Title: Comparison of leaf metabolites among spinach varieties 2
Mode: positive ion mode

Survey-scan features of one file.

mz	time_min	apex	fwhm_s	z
359.731	31.41	1.9e4	134	-
1097.700	31.41	1.3e4	13	-
539.612	31.44	1.4e4	45	-
1105.608	31.47	2.3e4	7	-
345.517	31.47	1.4e4	14	-
215.842	31.47	1.4e4	119	-
269.808	31.47	1.0e4	22	-
425.251	31.49	2.0e4	11	-
359.728	31.49	1.6e4	100	-
614.245	31.53	3.7e4	13	-
552.822	31.53	3.2e4	15	-
215.843	31.53	1.3e4	28	-
376.033	31.53	1.1e4	14	-
828.422	31.56	1.8e4	8	-
359.741	31.56	1.7e4	59	-
691.052	31.59	2.6e4	13	-
789.771	31.59	2.3e4	8	-
394.890	31.59	1.7e4	13	-
789.743	31.62	2.6e4	15	-
394.887	31.62	2.6e4	31	-
1382.012	31.62	2.5e4	10	-
1105.627	31.62	2.1e4	15	-
921.361	31.62	2.1e4	15	-
539.591	31.62	1.6e4	28	-
552.831	31.65	2.7e4	29	-
425.263	31.65	2.1e4	27	-
394.883	31.65	2.1e4	13	-
460.696	31.65	1.9e4	17	-
368.558	31.65	1.3e4	19	-
818.410	31.65	1.0e4	10	-
691.040	31.69	3.5e4	31	-
789.755	31.69	2.6e4	23	-
269.801	31.69	1.8e4	135	-
179.868	31.69	1.6e4	212	-
551.854	31.69	1.5e4	31	-
507.272	31.72	1.5e4	34	-
378.031	31.72	1.2e4	37	-
713.172	31.75	2.6e4	10	-
502.558	31.75	2.3e4	8	-
789.730	31.78	2.8e4	15	-
921.344	31.78	2.3e4	33	-
269.807	31.78	1.0e4	31	-
691.005	31.81	3.2e4	17	-
552.817	31.91	3.4e4	12	-
425.249	31.91	2.6e4	10	-
1381.990	31.91	2.6e4	23	-
460.687	31.91	2.5e4	12	-
502.562	31.91	2.3e4	19	-
1097.709	31.97	1.2e4	11	-
460.679	32.00	1.9e4	19	-
691.006	32.04	3.7e4	34	-
1132.735	32.04	1.1e4	29	-
502.566	32.07	1.6e4	14	-
382.030	32.07	1.2e4	35	-
540.601	32.07	1.1e4	37	-
1004.822	32.13	3.2e4	20	-
1003.820	32.13	2.5e4	14	-
179.869	32.13	1.2e4	66	-
523.359	32.13	1.1e4	18	-
614.226	32.17	3.8e4	18	-
552.808	32.17	2.8e4	28	-
804.060	32.17	2.6e4	14	-
803.459	32.17	2.3e4	18	-
803.658	32.17	2.2e4	28	-
425.237	32.17	2.0e4	16	-
376.033	32.17	1.1e4	12	-
691.031	32.20	3.7e4	6	-
614.257	32.20	3.5e4	33	-
425.255	32.20	2.3e4	29	-
1005.067	32.20	1.8e4	14	-
179.871	32.20	1.1e4	27	-
541.615	32.27	2.2e4	35	-
502.551	32.27	2.0e4	16	-
236.184	32.27	1.7e4	26	-
460.667	32.27	1.5e4	20	-
368.537	32.27	1.2e4	19	-
690.993	32.33	1.9e4	11	-
803.860	32.33	1.8e4	28	-
551.353	32.33	1.3e4	13	-
249.206	32.33	1.0e4	50	-
394.878	32.36	3.4e4	21	-
425.256	32.36	2.8e4	11	-
368.555	32.36	2.5e4	39	-
460.694	32.36	2.4e4	30	-
345.520	32.36	1.5e4	52	-
223.547	32.36	1.3e4	5	-
552.815	32.42	3.3e4	19	-
368.544	32.42	1.7e4	61	-
539.582	32.42	1.4e4	14	-
345.514	32.42	1.2e4	19	-
1393.267	32.45	2.8e4	8	-
348.570	32.45	1.3e4	7	-
325.196	32.45	1.0e4	27	-
541.273	32.48	1.3e4	24	-
394.864	32.51	2.2e4	45	-
269.798	32.51	1.4e4	29	-
1109.689	32.51	1.2e4	54	-
812.913	32.51	1.2e4	20	-
376.033	32.51	1.1e4	19	-
154.174	32.51	1.1e4	25	-
789.728	32.53	3.6e4	36	-
522.356	32.53	3.4e4	58	1
1381.982	32.53	3.0e4	21	-
502.561	32.53	2.9e4	32	-
1105.601	32.53	2.9e4	34	-
394.872	32.53	2.8e4	28	-
921.343	32.53	2.7e4	14	-
425.248	32.53	2.6e4	24	-
236.185	32.53	2.4e4	46	-
368.549	32.53	2.0e4	17	-
269.804	32.53	1.9e4	80	-
215.843	32.53	1.7e4	73	-
154.173	32.53	1.2e4	211	-
327.687	32.53	1.0e4	22	-
215.842	32.56	1.5e4	132	-
539.611	32.56	1.3e4	32	-
394.886	32.59	2.1e4	7	-
425.259	32.59	1.7e4	7	-
460.697	32.59	1.5e4	18	-
359.726	32.59	1.4e4	31	-
368.556	32.59	1.3e4	17	-
266.233	32.59	1.1e4	12	-
1140.653	32.65	1.6e4	151	-
818.410	32.65	1.1e4	25	-
551.352	32.68	1.6e4	17	-
607.265	32.71	1.1e4	25	-
1132.736	32.75	1.2e4	30	-
631.333	32.78	3.6e4	9	-
552.837	32.78	3.5e4	22	-
789.762	32.78	3.1e4	8	-
921.380	32.78	2.7e4	10	-
487.291	32.78	2.3e4	8	-
359.733	32.78	1.9e4	141	-
359.740	32.78	1.8e4	42	-
269.805	32.78	1.6e4	32	-
1097.703	32.78	1.5e4	13	-
376.034	32.78	1.2e4	32	-
394.867	32.81	2.5e4	30	-
469.354	32.81	1.2e4	26	-
316.285	32.87	2.9e4	5	-
460.661	32.87	1.9e4	11	-
614.204	32.90	3.8e4	11	-
789.682	32.90	3.3e4	13	-
1105.537	32.90	2.1e4	19	-
502.529	32.90	1.6e4	13	-
381.036	32.93	1.5e4	24	-
610.212	32.93	1.1e4	11	-
327.669	32.93	1.0e4	15	-
502.538	32.96	1.8e4	26	-
614.183	32.96	1.7e4	10	-
552.775	32.96	1.5e4	13	-
368.529	32.96	1.5e4	19	-
394.851	33.03	2.3e4	28	-
249.207	33.03	1.0e4	17	-
541.616	33.06	2.0e4	39	-
381.036	33.06	1.5e4	28	-
789.709	33.09	3.5e4	19	-
394.868	33.09	2.6e4	15	-
1105.584	33.09	2.5e4	23	-
502.554	33.09	2.4e4	17	-
921.323	33.09	2.2e4	17	-
269.803	33.09	1.7e4	54	-
745.272	33.09	1.5e4	11	-
552.804	33.12	3.0e4	11	-
1381.949	33.12	2.4e4	15	-
368.533	33.12	1.5e4	15	-
539.584	33.12	1.2e4	9	-
249.206	33.12	1.0e4	42	-
681.145	33.15	2.7e4	9	-
552.793	33.15	2.3e4	34	-
382.030	33.15	1.1e4	47	-
460.680	33.18	1.8e4	13	-
502.560	33.18	1.7e4	15	-
1105.569	33.22	2.3e4	31	-
551.855	33.22	1.3e4	15	-
394.859	33.25	3.2e4	28	-
502.546	33.25	2.6e4	19	-
1097.715	33.25	1.5e4	11	-
327.676	33.25	1.4e4	34	-
541.948	33.25	1.0e4	30	-
690.965	33.28	3.5e4	10	-
614.194	33.28	3.4e4	8	-
425.219	33.28	2.2e4	11	-
502.529	33.31	1.8e4	10	-
460.650	33.31	1.7e4	8	-
690.974	33.34	3.3e4	8	-
614.202	33.34	3.0e4	6	-
789.678	33.34	2.8e4	10	-
539.593	33.34	1.6e4	134	-
179.869	33.34	1.3e4	54	-
460.673	33.41	1.7e4	22	-
487.291	33.41	1.6e4	8	-
599.409	33.44	1.3e4	18	-
651.134	33.47	1.9e4	9	-
179.869	33.47	1.7e4	134	-
368.529	33.47	1.5e4	33	-
269.805	33.47	1.4e4	26	-
223.547	33.47	1.0e4	21	-
691.009	33.50	3.8e4	9	-
552.811	33.50	2.9e4	11	-
394.868	33.50	2.7e4	14	-
1105.596	33.50	2.5e4	14	-
425.245	33.50	2.2e4	13	-
921.332	33.50	2.1e4	13	-
460.681	33.50	2.0e4	7	-
502.557	33.50	1.9e4	11	-
215.842	33.50	1.5e4	133	-
368.544	33.50	1.3e4	16	-
540.936	33.50	1.1e4	7	-
552.821	33.53	2.2e4	18	-
502.565	33.53	1.8e4	13	-
359.728	33.53	1.5e4	57	-
552.791	33.56	2.7e4	20	-
611.288	33.56	2.2e4	226	-
614.209	33.59	3.7e4	40	-
368.533	33.59	1.4e4	22	-
541.616	33.64	2.3e4	16	-
614.189	33.64	2.1e4	11	-
394.852	33.64	1.9e4	13	-
552.774	33.64	1.8e4	9	-
376.033	33.64	1.2e4	25	-
690.970	33.67	2.4e4	9	-
425.222	33.67	1.8e4	40	-
269.805	33.67	1.6e4	18	-
789.674	33.67	1.6e4	11	-
502.531	33.67	1.4e4	14	-
378.030	33.67	1.0e4	17	-
394.849	33.71	2.2e4	22	-
600.413	33.71	1.3e4	25	-
552.801	33.77	3.1e4	35	-
502.546	33.77	2.2e4	31	-
368.534	33.77	1.6e4	18	-
376.033	33.80	1.0e4	16	-
691.013	33.83	3.4e4	11	-
552.814	33.83	2.5e4	7	-
188.019	33.83	1.1e4	31	-
361.092	33.86	3.0e4	14	-
552.784	33.89	3.0e4	22	-
269.800	33.89	1.5e4	74	-
327.669	33.89	1.2e4	31	-
378.030	33.89	1.1e4	20	-
789.688	33.92	3.6e4	7	-
502.536	33.92	2.8e4	9	-
599.410	33.92	2.5e4	48	1
425.227	33.92	2.3e4	27	-
368.536	33.92	1.6e4	20	-
1097.699	33.92	1.5e4	9	-
215.842	33.92	1.5e4	117	-
921.293	33.95	2.2e4	16	-
269.801	33.95	1.8e4	90	-
394.845	33.95	1.5e4	24	-
223.545	33.95	1.1e4	76	-
789.706	33.98	3.4e4	28	-
539.601	33.98	2.1e4	138	-
345.061	33.98	1.2e4	11	-
614.242	34.01	3.6e4	19	-
789.732	34.01	2.9e4	13	-
425.248	34.01	2.0e4	13	-
460.685	34.01	1.6e4	10	-
539.607	34.01	1.5e4	35	-
1133.737	34.01	1.1e4	71	-
345.506	34.04	1.1e4	32	-
691.017	34.07	3.4e4	23	-
502.569	34.07	1.8e4	15	-
269.800	34.07	1.5e4	31	-
381.036	34.07	1.5e4	44	-
552.811	34.11	3.4e4	21	-
789.717	34.11	3.3e4	23	-
394.869	34.11	2.8e4	21	-
921.328	34.11	2.8e4	49	-
502.555	34.11	2.6e4	29	-
368.545	34.11	2.1e4	21	-
551.854	34.11	1.2e4	12	-
817.511	34.11	1.1e4	38	-
607.266	34.11	1.1e4	49	-
425.242	34.14	2.4e4	21	-
460.679	34.14	2.3e4	21	-
345.510	34.14	1.3e4	29	-
236.184	34.20	2.5e4	28	-
551.352	34.20	2.3e4	27	-
539.620	34.20	1.2e4	33	-
215.844	34.27	1.4e4	65	-
541.274	34.30	1.1e4	11	-
690.994	34.36	3.7e4	17	-
614.219	34.36	3.7e4	36	-
552.804	34.36	3.0e4	43	-
789.703	34.36	2.7e4	30	-
812.419	34.36	2.7e4	19	-
1381.933	34.36	2.7e4	17	-
921.310	34.36	2.3e4	17	-
502.545	34.36	2.2e4	17	-
382.030	34.36	1.1e4	32	-
394.864	34.39	3.1e4	49	-
425.237	34.39	2.6e4	40	-
327.671	34.39	1.5e4	34	-
345.500	34.42	1.1e4	27	-
614.211	34.46	3.7e4	9	-
552.793	34.46	3.1e4	25	-
425.230	34.46	2.3e4	21	-
839.427	34.46	2.3e4	13	-
236.184	34.49	2.6e4	37	-
711.156	34.52	3.4e4	10	1
502.558	34.52	2.2e4	20	-
381.036	34.52	1.9e4	36	-
378.030	34.52	1.4e4	29	-
539.583	34.58	1.2e4	37	-
378.031	34.62	1.3e4	13	-
425.240	34.65	2.2e4	20	-
655.185	34.68	2.7e4	11	-
460.678	34.68	1.7e4	18	-
381.036	34.68	1.4e4	26	-
514.328	34.71	2.4e4	9	-
657.182	34.71	2.3e4	11	-
381.239	34.71	1.5e4	7	-
614.209	34.74	2.3e4	15	-
502.528	34.74	1.2e4	30	-
394.849	34.74	1.1e4	31	-
425.222	34.74	1.1e4	22	-
691.027	34.77	3.7e4	14	-
552.829	34.77	2.7e4	16	-
551.352	34.77	1.5e4	26	-
614.249	34.79	3.2e4	14	-
681.145	34.79	3.1e4	11	-
541.615	34.79	2.1e4	58	3
921.363	34.79	2.0e4	14	-
337.294	34.79	1.7e4	9	-
460.684	34.82	2.5e4	24	-
368.548	34.82	2.2e4	13	-
826.392	34.82	2.1e4	35	-
359.728	34.82	1.5e4	41	-
691.038	34.85	3.2e4	13	-
614.259	34.85	2.9e4	13	-
394.886	34.85	2.5e4	14	-
425.259	34.85	1.9e4	9	-
460.698	34.85	1.8e4	13	-
502.578	34.85	1.7e4	9	-
378.031	34.85	1.2e4	32	-
1237.683	34.85	1.2e4	9	3
394.873	34.88	3.0e4	20	-
425.246	34.88	2.6e4	24	-
345.513	34.88	1.2e4	38	-
842.416	34.92	1.1e4	33	-
394.857	34.95	1.8e4	9	-
690.994	34.98	3.1e4	9	-
551.352	34.98	1.8e4	21	-
552.807	35.04	3.0e4	17	-
394.866	35.04	2.5e4	40	-
236.185	35.11	2.4e4	35	-
179.869	35.11	1.3e4	132	-
557.300	35.14	1.4e4	23	1
1097.700	35.14	1.2e4	15	-
691.032	35.20	2.0e4	19	-
921.352	35.20	1.9e4	10	-
327.674	35.20	1.2e4	15	-
789.717	35.23	2.9e4	27	-
812.417	35.27	2.4e4	166	-
690.982	35.30	3.7e4	9	-
394.854	35.30	2.7e4	15	-
502.534	35.30	2.3e4	9	-
460.657	35.30	2.0e4	13	-
425.230	35.33	1.7e4	13	-
359.728	35.33	1.3e4	32	-
817.512	35.33	1.2e4	67	-
541.616	35.36	2.4e4	36	-
381.036	35.36	1.6e4	49	-
789.702	35.42	2.8e4	15	-
552.799	35.42	2.6e4	17	-
394.860	35.42	2.2e4	28	-
1105.566	35.42	2.1e4	15	-
269.805	35.42	1.7e4	62	-
327.663	35.42	1.4e4	17	-
345.506	35.42	1.1e4	40	-
614.219	35.45	3.3e4	17	-
614.200	35.45	2.5e4	11	-
690.972	35.45	2.3e4	17	-
539.601	35.45	1.8e4	28	-
839.369	35.45	1.3e4	21	-
359.743	35.45	1.2e4	23	-
368.539	35.48	1.6e4	40	-
502.552	35.52	2.2e4	43	-
541.273	35.52	2.1e4	13	-
345.508	35.52	1.3e4	23	-
539.616	35.52	1.1e4	19	-
425.244	35.55	1.9e4	17	-
539.592	35.55	1.7e4	13	-
368.546	35.55	1.0e4	15	-
789.728	35.58	3.0e4	19	-
439.358	35.61	1.2e4	9	-
394.863	35.67	2.6e4	7	-
425.256	35.73	2.7e4	14	-
789.743	35.76	3.6e4	7	-
1382.005	35.76	2.7e4	7	-
345.519	35.76	1.2e4	13	-
425.253	35.79	2.9e4	7	-
508.340	35.79	1.7e4	26	-
551.854	35.82	2.8e4	21	-
541.951	35.82	1.4e4	35	-
325.195	35.82	1.1e4	9	-
203.098	35.85	3.0e4	13	-
551.852	35.85	2.9e4	12	-
